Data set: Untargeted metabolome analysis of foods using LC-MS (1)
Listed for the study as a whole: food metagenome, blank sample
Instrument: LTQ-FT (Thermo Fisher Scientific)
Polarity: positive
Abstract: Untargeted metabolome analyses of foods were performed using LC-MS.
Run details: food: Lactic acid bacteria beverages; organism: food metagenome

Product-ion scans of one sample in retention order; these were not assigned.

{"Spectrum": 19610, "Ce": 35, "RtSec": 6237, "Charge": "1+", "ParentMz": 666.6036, "x": [648.7059,635.2276,617.6829,617.0524,599.4277,579.1876,577.5703,563.7236,559.5081,536.9303,502.9636,491.3868,460.6722,295.3389], "relInt": [25,59,80,75,100,19,29,23,18,32,21,33,16,42]}

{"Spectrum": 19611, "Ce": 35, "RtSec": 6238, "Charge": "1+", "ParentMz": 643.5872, "x": [626.1042,597.8754,568.7419,567.2155,566.2600,559.8315,557.3218,555.5616,544.8455,524.6877,491.5587,371.9165,314.3682,287.1499], "relInt": [100,19,29,23,22,7,25,38,17,11,22,25,5,26]}

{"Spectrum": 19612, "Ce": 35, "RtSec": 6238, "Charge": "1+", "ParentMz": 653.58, "x": [635.5627,611.5325,593.5406,583.3679,537.5549,523.4789,389.2546,383.3983,371.3209,341.1390,327.1852,323.2985,312.8609,191.1074], "relInt": [100,25,19,15,16,21,22,72,35,30,16,15,21,16]}

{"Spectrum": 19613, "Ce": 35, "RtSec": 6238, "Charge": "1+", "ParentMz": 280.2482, "x": [262.1597,249.1050,245.2059], "relInt": [1,100,4]}

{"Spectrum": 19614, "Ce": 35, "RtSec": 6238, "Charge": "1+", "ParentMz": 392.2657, "x": [375.1753,374.2124,361.1437,347.1931,343.2483,335.7259,328.9102,325.1783,291.2253,288.8295,216.0613,203.1330,149.1103,144.9050], "relInt": [22,49,75,27,100,18,23,52,16,29,28,21,21,63]}

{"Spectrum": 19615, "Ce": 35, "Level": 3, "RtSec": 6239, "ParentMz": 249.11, "x": [231.0349,190.7546,174.9967,172.9815,116.9041,114.8191,100.8206], "relInt": [16,7,12,100,5,22,6]}

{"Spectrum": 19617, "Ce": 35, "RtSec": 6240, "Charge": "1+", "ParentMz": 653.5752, "x": [635.8538,634.8868,622.2298,604.2997,599.5237,586.6384,583.2855,581.4814,477.2358,389.1483,383.2709,327.2784,313.1039,260.9699], "relInt": [100,40,46,50,21,24,16,15,16,40,61,15,18,22]}

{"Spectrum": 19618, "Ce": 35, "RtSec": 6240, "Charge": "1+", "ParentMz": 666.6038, "x": [650.4440,649.1962,636.6333,625.8920,621.7831,618.5720,617.8401,597.4639,586.5854,563.1348,525.4890,475.4278,425.3513,407.2549], "relInt": [15,100,27,24,27,58,16,29,19,21,20,47,15,21]}

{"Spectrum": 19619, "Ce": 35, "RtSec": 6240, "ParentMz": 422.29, "x": [405.2558,404.6517,403.9497,391.2852,377.0046,373.1707,355.2200,348.2130,337.1261,271.2659,269.0655,264.8916,195.1140,183.2230], "relInt": [9,28,26,100,10,23,30,10,34,11,9,17,16,10]}

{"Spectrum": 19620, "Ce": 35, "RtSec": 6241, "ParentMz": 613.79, "x": [597.2621,596.1633,578.1771,564.3123,550.2458,523.8312,513.6581,495.2269,487.2250,474.3401,467.3027,383.3559,288.2746,244.1603], "relInt": [9,100,7,22,7,7,17,9,6,12,8,9,7,7]}

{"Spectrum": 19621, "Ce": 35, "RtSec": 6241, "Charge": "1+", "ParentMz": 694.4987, "x": [675.7791,663.4118,645.6297,644.5524,631.5694,613.0698,607.3044,566.5829,498.3069,412.1070,397.3765,293.0168,275.3297,244.2420], "relInt": [2,100,14,2,4,2,10,2,8,3,2,2,2,2]}

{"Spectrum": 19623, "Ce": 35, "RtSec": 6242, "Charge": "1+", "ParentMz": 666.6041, "x": [649.4966,636.7089,618.3636,608.7317,600.5278,582.4396,579.4893,535.3912,527.8933,466.3056,405.4093,389.4528,318.1555,237.0644], "relInt": [100,28,39,10,12,16,12,12,16,11,20,10,18,11]}

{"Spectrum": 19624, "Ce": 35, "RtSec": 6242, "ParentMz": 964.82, "x": [903.7946,879.7889,838.4619,827.3237,811.5120,744.1266,613.1098,559.4644,430.3470], "relInt": [92,37,20,45,54,54,100,57,25]}

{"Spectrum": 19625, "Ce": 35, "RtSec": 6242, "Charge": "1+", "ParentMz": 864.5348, "x": [847.2955,846.5051,845.6420,804.1161,802.4020,796.4641,743.3295,728.5040,727.5262,703.7447,671.7756,604.5525,477.5201,339.3773], "relInt": [100,12,13,9,8,18,68,8,9,9,10,9,12,10]}

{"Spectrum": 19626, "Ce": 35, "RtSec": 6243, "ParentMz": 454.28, "x": [437.4526,436.7339,435.8967,423.2372,422.4234,418.3640,404.7058,366.9781,366.0373,308.2678,283.1769,277.2928,261.1581,181.0815], "relInt": [20,37,85,100,34,23,12,16,14,17,14,15,11,21]}

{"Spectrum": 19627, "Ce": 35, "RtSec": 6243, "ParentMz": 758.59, "x": [741.3890,740.3654,726.7387,633.1319,625.3250,623.4084,586.3696,569.2479,523.6699,477.0367,427.3478,356.1565,334.3650,281.1406], "relInt": [93,100,35,24,31,26,27,27,25,23,28,24,29,41]}

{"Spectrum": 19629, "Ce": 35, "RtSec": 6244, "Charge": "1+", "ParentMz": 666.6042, "x": [649.9385,649.2183,636.4377,632.7347,618.4971,614.6751,607.3152,591.3096,582.7301,544.3503,511.6711,480.7396,478.1064,466.9974], "relInt": [100,83,28,30,71,23,34,22,31,29,48,63,26,43]}

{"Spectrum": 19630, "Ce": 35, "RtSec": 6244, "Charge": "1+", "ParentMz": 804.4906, "x": [787.2837,768.8675,742.8727,741.6122,729.8325,683.4034,601.4223,547.5633,534.6046,519.7751,505.4136,426.5245,421.1041,373.1469], "relInt": [100,4,5,13,5,6,4,5,4,4,4,4,8,8]}

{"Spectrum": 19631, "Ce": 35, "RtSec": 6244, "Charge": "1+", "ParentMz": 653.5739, "x": [637.5641,636.8368,636.0521,623.3260,618.5742,614.1406,605.5567,587.3525,581.2115,536.3515,384.3779,377.3692,323.1867,203.0952], "relInt": [49,37,21,43,10,11,100,18,10,10,29,11,15,14]}

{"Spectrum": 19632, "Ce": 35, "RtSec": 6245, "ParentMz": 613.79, "x": [596.3288,595.6125,582.5793,578.7147,569.5027,568.1197,564.4808,554.3981,552.6474,546.4855,537.3688,513.4437,479.1748,413.4019], "relInt": [100,87,21,11,17,24,40,19,11,14,11,10,18,13]}

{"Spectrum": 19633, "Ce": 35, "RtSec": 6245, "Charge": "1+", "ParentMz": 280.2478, "x": [263.1566,249.0186], "relInt": [3,100]}

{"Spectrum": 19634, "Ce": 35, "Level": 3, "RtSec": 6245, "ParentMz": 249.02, "x": [241.1471,230.9375,190.9710,172.8603,116.8786,114.7429,101.0872], "relInt": [9,8,15,100,23,22,7]}

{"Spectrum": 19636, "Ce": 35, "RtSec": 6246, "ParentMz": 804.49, "x": [787.3298,785.7621,768.8606,743.4108,699.2498,683.4285,681.5001,593.4297,549.0643,527.3363,473.9922,373.3664,309.1456,251.2235], "relInt": [100,13,4,5,6,3,3,5,3,5,4,6,5,3]}

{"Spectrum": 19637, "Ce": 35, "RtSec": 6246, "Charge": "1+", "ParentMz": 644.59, "x": [627.2353,626.5846,612.8164,599.4292,595.0556,577.1876,552.6118,535.3018,475.7552,404.2764,373.0655,335.3270,311.0483,296.9479], "relInt": [100,26,36,50,71,39,62,34,27,21,28,23,26,28]}

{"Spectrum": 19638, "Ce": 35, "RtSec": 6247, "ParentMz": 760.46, "x": [743.2028,729.6956,723.1925,714.3306,693.2885,655.2103,639.4793,595.1742,567.4820,523.2162,513.3701,416.8514,235.9120,224.7649], "relInt": [100,6,9,4,3,5,29,9,12,6,5,11,7,6]}

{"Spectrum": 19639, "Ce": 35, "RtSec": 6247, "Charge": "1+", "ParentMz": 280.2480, "x": [262.3289,249.1234], "relInt": [3,100]}

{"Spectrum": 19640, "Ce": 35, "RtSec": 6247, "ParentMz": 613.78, "x": [596.3544,595.4615,582.3784,564.4511,549.9329,501.4252,497.0801,495.7588,493.6976,447.1275,358.1946,307.3081,294.1064,293.2854], "relInt": [100,26,42,61,12,17,13,17,11,15,19,15,14,11]}

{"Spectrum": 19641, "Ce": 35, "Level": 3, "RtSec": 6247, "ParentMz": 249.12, "x": [231.1681,174.8081,173.1534,158.9360,114.6899], "relInt": [22,40,100,10,52]}

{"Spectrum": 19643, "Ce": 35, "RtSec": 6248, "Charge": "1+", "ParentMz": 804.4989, "x": [787.3058,768.6906,753.9686,743.2553,713.1539,683.6127,644.7850,637.2737,596.1252,525.4490,516.2810,485.3900,373.1957,361.9869], "relInt": [100,12,10,10,8,8,5,24,13,36,36,33,5,21]}

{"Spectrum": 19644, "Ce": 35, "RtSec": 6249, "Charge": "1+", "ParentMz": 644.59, "x": [627.4669,626.6724,613.2842,609.3145,595.4252,577.6098,559.5654,550.4484,523.2112,507.2289,463.4570,459.3950,446.0546,307.1275], "relInt": [15,100,54,16,31,26,30,13,30,29,27,14,15,15]}

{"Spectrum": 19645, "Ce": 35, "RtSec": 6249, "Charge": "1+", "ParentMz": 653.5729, "x": [637.6897,636.7584,623.2890,605.3780,587.3994,561.2795,528.5773,523.1564,475.7686,469.3474,459.6628,401.2361,384.2679,383.3078], "relInt": [29,100,63,70,52,12,20,16,13,13,18,15,14,37]}

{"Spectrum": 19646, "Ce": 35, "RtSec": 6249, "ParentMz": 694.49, "x": [676.8099,675.5049,663.4183,659.4743,645.2112,644.5047,641.4540,627.6456,609.6852,459.4424,448.1425,385.3250,271.1384,248.8996], "relInt": [3,2,100,2,2,2,2,2,1,2,2,3,2,2]}

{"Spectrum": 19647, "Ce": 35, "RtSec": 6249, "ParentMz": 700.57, "x": [683.3784,681.9450,669.4058,668.7248,651.4517,618.9786,590.3735,537.3114,523.7100,491.3563,367.0769,356.9219,313.3164,286.9733], "relInt": [100,21,13,14,20,7,7,8,15,13,7,8,6,20]}

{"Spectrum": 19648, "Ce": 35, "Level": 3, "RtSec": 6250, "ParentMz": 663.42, "x": [646.0478,607.4121,551.3423,495.4379], "relInt": [4,100,65,5]}

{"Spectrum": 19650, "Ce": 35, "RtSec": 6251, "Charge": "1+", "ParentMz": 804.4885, "x": [787.4056,736.6901,708.6516,696.3970,683.3134,658.7437,591.3484,588.3548,556.7078,551.6608,535.2065,532.3163,358.0052,315.2983], "relInt": [100,8,5,3,7,6,20,6,4,4,4,3,4,3]}

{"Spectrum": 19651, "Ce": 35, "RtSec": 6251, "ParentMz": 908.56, "x": [891.2382,858.5999,840.7869,825.9719,818.6533,787.2411,770.1127,739.6890,681.2586,660.8535,611.1405,567.4008,477.3399,441.3593], "relInt": [100,11,9,5,11,34,6,13,6,7,6,6,7,6]}

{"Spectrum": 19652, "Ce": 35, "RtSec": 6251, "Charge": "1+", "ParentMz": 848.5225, "x": [831.3758,801.7516,787.3381,727.2290,623.5436,596.8652,521.3660,507.2474,462.9518,417.1204,346.2371,337.3397,309.1254,287.2573], "relInt": [100,5,6,17,8,9,4,4,4,11,5,4,7,4]}

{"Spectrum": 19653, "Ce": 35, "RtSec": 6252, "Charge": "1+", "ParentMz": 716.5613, "x": [699.3163,698.6099,666.9868,649.5746,611.2595,595.4838,567.3483,492.5323,491.4949,463.2149,397.3027,371.3420,352.9022,285.0776], "relInt": [100,11,6,5,6,9,7,3,4,4,5,5,4,5]}

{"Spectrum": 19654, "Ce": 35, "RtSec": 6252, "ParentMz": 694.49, "x": [675.6671,664.0162,663.4053,658.5392,645.6656,627.4610,607.3326,583.4319,522.4742,455.4771,414.2906,323.3332,311.2764,284.0573], "relInt": [1,1,100,4,4,4,7,1,1,1,3,2,1,2]}

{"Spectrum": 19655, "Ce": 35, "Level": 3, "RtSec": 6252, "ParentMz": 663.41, "x": [644.7917,607.4667,598.6049,551.3409,495.2640], "relInt": [1,100,1,31,2]}

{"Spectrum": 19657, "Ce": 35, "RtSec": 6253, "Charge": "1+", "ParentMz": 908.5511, "x": [891.4089,858.7492,787.5168,697.2064,686.1324,671.3425,655.6981,639.8154,601.4756,496.2245,485.3571,477.3262,444.6854,329.3303], "relInt": [100,6,48,10,11,8,6,7,10,7,8,14,7,19]}

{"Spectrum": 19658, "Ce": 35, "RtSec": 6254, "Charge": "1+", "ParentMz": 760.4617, "x": [743.4051,716.4155,714.3161,697.3408,693.5626,674.2981,639.3010,637.2916,574.4879,573.4859,523.3421,463.0062,401.3780,309.1646], "relInt": [100,6,11,6,10,9,14,13,5,5,5,6,12,7]}

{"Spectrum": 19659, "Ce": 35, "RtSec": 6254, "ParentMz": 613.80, "x": [596.3108,595.4450,582.4015,577.7963,564.3350,555.5129,536.6227,523.4859,509.3206,478.9602,402.1758,375.3590,367.2389,287.9799], "relInt": [100,37,41,15,28,13,10,11,11,13,11,14,18,11]}

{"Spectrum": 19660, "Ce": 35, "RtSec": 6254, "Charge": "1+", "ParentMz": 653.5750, "x": [637.3484,636.3961,605.3924,587.3666,575.5701,570.4455,559.4544,469.4557,389.3059,388.3546,383.1620,370.4009,351.3320,244.0772], "relInt": [87,64,100,67,34,20,41,46,26,34,54,20,27,25]}

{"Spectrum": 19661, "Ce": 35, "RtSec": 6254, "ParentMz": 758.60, "x": [741.2886,740.5209,738.3615,709.5059,671.0773,627.6664,617.2266,601.4395,570.6505,526.5049,491.3226,433.1862,334.9069,287.1605], "relInt": [75,100,28,32,26,23,26,23,19,20,63,31,28,66]}

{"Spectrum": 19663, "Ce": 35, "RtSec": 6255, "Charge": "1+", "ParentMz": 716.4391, "x": [699.3686,697.6071,681.3846,655.7466,631.7499,595.0914,590.3721,442.2230,401.2521,399.4586,383.4577,373.2396,355.3351,265.1028], "relInt": [100,15,6,4,9,22,6,6,11,8,5,11,7,5]}

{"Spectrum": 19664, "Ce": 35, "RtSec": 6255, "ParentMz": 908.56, "x": [891.3409,889.9413,876.9349,858.6521,826.4055,822.8957,803.6295,787.3304,699.2393,681.4764,661.6782,606.8480,523.0939,489.3075], "relInt": [100,6,13,7,10,7,6,34,9,13,7,7,10,6]}

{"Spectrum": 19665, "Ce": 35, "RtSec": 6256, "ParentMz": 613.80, "x": [596.3386,595.6218,583.1797,582.3693,579.2415,567.8155,564.2549,522.4180,479.2269,404.1202,358.1898,344.7408,297.3038,288.2928], "relInt": [100,62,27,67,18,24,29,20,19,33,24,24,27,25]}

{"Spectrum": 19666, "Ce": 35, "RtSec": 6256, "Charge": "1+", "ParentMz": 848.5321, "x": [832.5551,831.4146,830.6232,821.9785,812.9557,801.7535,727.4965,699.4686,655.4472,647.6336,591.2662,505.4610,441.3037,373.1622], "relInt": [6,100,23,7,6,5,12,9,5,5,5,5,7,13]}

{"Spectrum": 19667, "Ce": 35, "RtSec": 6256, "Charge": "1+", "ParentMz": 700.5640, "x": [683.2502,681.8364,668.4030,664.4025,651.2145,633.4698,619.5435,569.3497,566.0116,548.6715,531.2702,413.2766,286.8888,265.0731], "relInt": [100,5,6,7,11,5,5,5,6,6,7,7,5,9]}

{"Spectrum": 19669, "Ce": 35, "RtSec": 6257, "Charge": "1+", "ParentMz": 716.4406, "x": [699.2855,682.5383,672.8629,667.0270,652.9410,649.4183,595.3437,592.8427,576.9702,505.2260,445.3859,441.3598,366.1640,331.2107], "relInt": [100,6,6,12,7,6,19,7,7,9,6,6,7,14]}

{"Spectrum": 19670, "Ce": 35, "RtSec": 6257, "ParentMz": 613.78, "x": [596.9322,596.3107,595.5188,582.6441,581.8747,577.9562,577.2961,538.2950,522.0252,467.2861,463.9634,375.3101,372.4462,288.1376], "relInt": [33,100,42,20,29,18,25,20,13,15,13,14,15,14]}

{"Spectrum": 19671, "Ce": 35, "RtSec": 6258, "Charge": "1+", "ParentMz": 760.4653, "x": [743.3392,741.4427,729.2610,684.8636,639.5202,588.7263,560.2819,538.4279,447.2124,441.1765,417.3544,399.3471,391.2202,321.0106], "relInt": [100,11,4,5,14,5,4,6,6,5,6,6,4,7]}

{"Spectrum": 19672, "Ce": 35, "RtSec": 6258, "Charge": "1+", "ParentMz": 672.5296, "x": [655.2680,641.3471,637.0081,623.4962,567.3099,551.0894,514.0578,491.3507,287.0144,285.0302,281.0018,265.0729,252.9406,220.7892], "relInt": [100,4,13,8,6,3,3,3,3,3,6,4,3,6]}

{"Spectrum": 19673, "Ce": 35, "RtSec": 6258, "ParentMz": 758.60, "x": [740.8881,740.1213,727.4851,726.4359,713.1844,709.4314,700.0952,642.3244,566.4426,491.2609,432.9973,373.4270,287.2327,220.7890], "relInt": [71,19,17,21,22,23,32,16,18,17,100,24,16,24]}

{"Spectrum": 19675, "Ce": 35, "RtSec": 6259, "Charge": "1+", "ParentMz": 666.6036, "x": [648.5439,635.3516,631.3516,617.3196,603.4443,599.4722,596.7842,581.4177,549.4658,547.7156,506.2888,473.5672,455.6564,451.2767], "relInt": [100,41,19,61,22,71,29,33,20,17,27,19,22,17]}

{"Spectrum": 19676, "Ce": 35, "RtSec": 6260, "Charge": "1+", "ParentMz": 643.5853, "x": [626.1013,624.8766,612.2455,594.6237,568.1591,554.5714,524.5963,508.0616,507.3185,481.8636,335.1125,271.3408,252.1723,223.0706], "relInt": [43,53,100,12,54,19,20,14,10,19,32,23,27,51]}

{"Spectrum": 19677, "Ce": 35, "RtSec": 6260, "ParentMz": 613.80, "x": [597.3105,596.4040,595.5917,582.0477,578.6721,578.0344,537.6241,518.1852,504.2869,479.1458,436.4150,345.3454,341.1417,271.2418], "relInt": [14,100,86,57,16,31,10,16,16,46,16,10,13,17]}

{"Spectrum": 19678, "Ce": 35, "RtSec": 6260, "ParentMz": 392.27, "x": [374.4497,361.2037,351.1986,343.2220,325.2037,314.9682,307.2062,276.2283,273.2472,272.1219,187.8321,169.0801,144.9258,123.0918], "relInt": [56,55,19,100,26,33,23,26,17,18,18,74,49,25]}

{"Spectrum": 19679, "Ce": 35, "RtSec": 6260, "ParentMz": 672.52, "x": [655.4156,654.1520,628.3636,623.5129,605.0882,548.2630,417.3298,413.4016,397.3250,373.3182,328.8402,311.2560,250.9452,247.2593], "relInt": [100,8,5,3,5,3,3,5,4,3,4,4,4,3]}
